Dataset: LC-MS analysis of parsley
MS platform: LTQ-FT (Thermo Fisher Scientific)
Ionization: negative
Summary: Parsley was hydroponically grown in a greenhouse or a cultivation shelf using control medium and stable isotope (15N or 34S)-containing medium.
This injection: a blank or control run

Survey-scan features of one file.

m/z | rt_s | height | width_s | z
480.4956 | 634 | 1.3e3 | 19 | -
520.4662 | 634 | 1.3e3 | 19 | 2
572.8822 | 634 | 1.3e3 | 16 | -
1354.0119 | 634 | 1.3e3 | 15 | -
235.9259 | 634 | 1.3e3 | 22 | -
674.4889 | 634 | 1.2e3 | 19 | -
480.4768 | 634 | 1.2e3 | 12 | -
661.8619 | 634 | 1.2e3 | 12 | -
615.7952 | 634 | 1.1e3 | 19 | -
520.3408 | 634 | 1.1e3 | 19 | 2
562.0767 | 634 | 1.1e3 | 19 | -
839.1749 | 634 | 1.1e3 | 19 | -
378.9185 | 634 | 1.1e3 | 19 | -
552.5274 | 634 | 1.1e3 | 32 | 3
966.1291 | 634 | 1.1e3 | 19 | -
482.1042 | 634 | 1.1e3 | 22 | -
560.7634 | 634 | 1.1e3 | 19 | -
714.8445 | 634 | 1.0e3 | 12 | -
381.0577 | 634 | 1.0e3 | 15 | -
450.5078 | 634 | 1.0e3 | 15 | -
683.8432 | 634 | 1.0e3 | 12 | -
736.8275 | 634 | 1.0e3 | 12 | -
518.4674 | 634 | 1.0e3 | 15 | 2
786.8440 | 634 | 1.0e3 | 12 | -
517.3500 | 634 | 1.0e3 | 19 | -
409.2837 | 634 | 1.0e3 | 28 | -
190.9288 | 634 | 9.9e2 | 25 | -
616.8454 | 634 | 9.7e2 | 12 | -
517.9702 | 634 | 9.3e2 | 19 | -
442.0306 | 634 | 9.2e2 | 22 | -
322.9141 | 634 | 9.0e2 | 19 | -
532.8657 | 634 | 8.9e2 | 15 | -
840.1539 | 634 | 8.9e2 | 21 | -
481.7816 | 634 | 8.5e2 | 19 | -
483.7237 | 634 | 8.5e2 | 19 | -
798.8129 | 634 | 8.5e2 | 15 | -
960.9705 | 634 | 8.3e2 | 19 | -
518.0942 | 634 | 8.2e2 | 19 | -
847.8115 | 634 | 8.2e2 | 12 | -
254.9172 | 634 | 8.1e2 | 19 | -
479.8554 | 634 | 8.0e2 | 21 | -
750.9927 | 634 | 7.9e2 | 21 | -
845.0841 | 634 | 7.9e2 | 27 | -
751.7766 | 634 | 7.8e2 | 22 | -
561.6379 | 634 | 7.7e2 | 11 | -
265.9505 | 634 | 7.6e2 | 15 | -
374.9068 | 634 | 7.5e2 | 19 | -
254.9266 | 634 | 7.5e2 | 19 | -
615.8553 | 634 | 7.4e2 | 15 | -
396.8915 | 634 | 7.4e2 | 19 | -
519.7149 | 634 | 7.2e2 | 19 | 2
679.8491 | 634 | 7.2e2 | 12 | -
581.6041 | 637 | 3.1e3 | 19 | -
650.0234 | 637 | 2.8e3 | 31 | -
526.2143 | 637 | 2.8e3 | 15 | -
507.8762 | 637 | 2.6e3 | 19 | -
620.8451 | 637 | 2.3e3 | 11 | -
688.8328 | 637 | 2.2e3 | 11 | -
650.8686 | 637 | 2.1e3 | 19 | -
1381.2575 | 637 | 2.1e3 | 19 | -
480.4559 | 637 | 2.0e3 | 21 | -
613.9136 | 637 | 2.0e3 | 15 | -
736.6896 | 637 | 1.9e3 | 41 | -
690.6515 | 637 | 1.9e3 | 27 | -
552.5227 | 637 | 1.6e3 | 28 | 3
1105.0197 | 637 | 1.6e3 | 21 | -
682.8140 | 637 | 1.5e3 | 11 | -
235.9263 | 637 | 1.5e3 | 28 | -
442.0225 | 637 | 1.3e3 | 15 | -
371.9012 | 637 | 1.3e3 | 25 | -
546.8398 | 637 | 1.2e3 | 15 | -
368.9195 | 637 | 1.2e3 | 19 | -
316.9438 | 637 | 1.2e3 | 15 | -
614.8273 | 637 | 1.2e3 | 11 | -
789.3088 | 637 | 1.2e3 | 19 | -
1004.5655 | 637 | 1.1e3 | 39 | -
610.5730 | 637 | 1.1e3 | 22 | -
920.8592 | 637 | 1.0e3 | 23 | -
750.8009 | 637 | 1.0e3 | 11 | -
1227.7964 | 637 | 1.0e3 | 19 | -
1348.9376 | 637 | 1.0e3 | 30 | -
384.9282 | 637 | 9.8e2 | 12 | -
671.9708 | 637 | 9.4e2 | 19 | -
381.0531 | 637 | 8.5e2 | 15 | -
1343.9009 | 637 | 8.1e2 | 34 | -
306.9193 | 637 | 8.1e2 | 15 | -
611.6104 | 637 | 7.5e2 | 15 | -
543.8745 | 637 | 7.3e2 | 15 | -
516.2370 | 637 | 7.2e2 | 16 | -
264.9347 | 640 | 2.1e3 | 15 | -
409.2790 | 640 | 1.1e3 | 19 | -
190.9280 | 640 | 9.8e2 | 21 | -
581.5985 | 647 | 1.3e3 | 29 | -
650.0297 | 651 | 1.1e3 | 19 | -
736.6964 | 651 | 8.3e2 | 24 | -
581.5879 | 671 | 1.3e3 | 18 | -
650.0084 | 671 | 1.1e3 | 20 | -
480.4462 | 671 | 9.3e2 | 23 | -
1381.2319 | 671 | 8.8e2 | 13 | -
736.6762 | 671 | 8.4e2 | 11 | -
526.1957 | 674 | 9.5e2 | 38 | -
690.6316 | 674 | 7.6e2 | 31 | -
1104.9977 | 674 | 7.3e2 | 23 | -
480.4406 | 676 | 8.0e2 | 38 | -
690.6513 | 692 | 7.9e2 | 21 | -
552.5227 | 692 | 7.1e2 | 47 | -
581.6131 | 695 | 1.3e3 | 31 | -
526.2222 | 695 | 1.2e3 | 36 | -
650.0368 | 695 | 1.1e3 | 31 | -
480.4646 | 695 | 8.9e2 | 68 | -
690.6616 | 695 | 8.3e2 | 65 | -
526.1980 | 707 | 1.2e3 | 7 | -
650.0037 | 707 | 1.1e3 | 12 | -
736.6697 | 707 | 8.8e2 | 7 | -
613.8932 | 707 | 8.5e2 | 20 | -
613.9120 | 709 | 9.0e2 | 50 | -
690.6457 | 709 | 8.2e2 | 66 | -
736.6908 | 709 | 8.1e2 | 46 | -
1105.0182 | 709 | 7.6e2 | 36 | -
581.6018 | 712 | 1.3e3 | 43 | -
650.0236 | 712 | 1.1e3 | 52 | -
480.4523 | 712 | 8.6e2 | 15 | -
613.9220 | 717 | 8.3e2 | 37 | -
1105.0362 | 720 | 7.8e2 | 29 | -
581.6265 | 722 | 1.2e3 | 30 | -
650.0521 | 722 | 1.0e3 | 30 | -
613.9388 | 722 | 8.6e2 | 24 | -
162.8387 | 729 | 7.1e2 | 11 | -
526.2295 | 733 | 1.1e3 | 26 | -
480.4706 | 733 | 7.9e2 | 35 | -
526.2110 | 741 | 1.2e3 | 51 | -
197.8076 | 741 | 1.0e3 | 23 | -
480.4557 | 741 | 9.3e2 | 47 | -
197.8082 | 744 | 9.6e2 | 29 | -
195.8111 | 744 | 8.6e2 | 28 | -
162.8388 | 747 | 7.8e2 | 17 | -
195.8104 | 749 | 8.8e2 | 31 | -
581.5878 | 754 | 1.4e3 | 16 | -
526.1995 | 754 | 1.3e3 | 16 | -
480.4440 | 754 | 8.8e2 | 16 | -
1381.2327 | 754 | 8.7e2 | 19 | -
736.6728 | 754 | 8.7e2 | 23 | -
690.6322 | 754 | 8.6e2 | 16 | -
297.0826 | 757 | 1.6e3 | 16 | -
581.6074 | 763 | 1.3e3 | 24 | -
526.2218 | 766 | 1.3e3 | 18 | -
480.4642 | 766 | 9.5e2 | 18 | -
613.9278 | 766 | 9.2e2 | 18 | -
736.7124 | 766 | 8.4e2 | 28 | -
552.5323 | 766 | 7.7e2 | 12 | -
690.6617 | 769 | 7.5e2 | 12 | -
650.0302 | 772 | 1.2e3 | 48 | -
404.1043 | 779 | 3.3e3 | 13 | -
377.0853 | 779 | 1.6e3 | 16 | -
459.1353 | 779 | 1.3e3 | 16 | -
526.2290 | 779 | 1.1e3 | 22 | -
736.6982 | 782 | 8.6e2 | 88 | -
613.9182 | 785 | 9.2e2 | 56 | -
690.6540 | 785 | 8.0e2 | 67 | -
650.0187 | 788 | 1.2e3 | 22 | -
480.4516 | 788 | 9.4e2 | 28 | -
621.1877 | 788 | 9.0e2 | 18 | -
526.2003 | 791 | 9.7e2 | 23 | -
581.5884 | 791 | 9.1e2 | 12 | -
650.0069 | 791 | 8.0e2 | 22 | -
566.1570 | 794 | 8.7e2 | 15 | -
503.1615 | 797 | 1.4e3 | 15 | -
613.9297 | 806 | 9.7e2 | 27 | -
526.2257 | 813 | 1.2e3 | 21 | -
711.2189 | 821 | 1.8e3 | 11 | -
581.5968 | 821 | 1.3e3 | 18 | -
526.2079 | 821 | 1.2e3 | 18 | -
613.9066 | 821 | 9.2e2 | 18 | -
480.4514 | 821 | 9.0e2 | 15 | -
736.6820 | 821 | 8.2e2 | 18 | -
690.6425 | 821 | 7.3e2 | 18 | -
650.0167 | 824 | 1.1e3 | 18 | -
549.1667 | 824 | 7.3e2 | 11 | -
581.6167 | 834 | 1.4e3 | 39 | -
480.4654 | 834 | 9.8e2 | 38 | -
1381.2951 | 834 | 9.5e2 | 32 | -
613.9242 | 834 | 8.9e2 | 48 | -
690.6642 | 837 | 8.0e2 | 32 | -
480.4591 | 842 | 9.4e2 | 46 | -
480.4679 | 852 | 8.0e2 | 50 | -
581.6244 | 859 | 1.3e3 | 13 | -
526.2288 | 859 | 1.2e3 | 15 | -
613.9360 | 859 | 8.9e2 | 10 | -
480.4737 | 859 | 8.8e2 | 20 | -
526.2347 | 862 | 1.2e3 | 30 | -
650.0512 | 862 | 1.1e3 | 13 | -
736.7223 | 862 | 8.7e2 | 25 | -
690.6761 | 862 | 7.7e2 | 20 | -
581.5906 | 879 | 1.3e3 | 18 | -
526.2019 | 882 | 1.2e3 | 21 | -
581.5812 | 882 | 1.1e3 | 13 | -
526.1941 | 882 | 9.7e2 | 18 | -
613.8904 | 882 | 7.6e2 | 18 | -
690.6339 | 882 | 7.5e2 | 18 | -
480.4401 | 882 | 7.0e2 | 13 | -
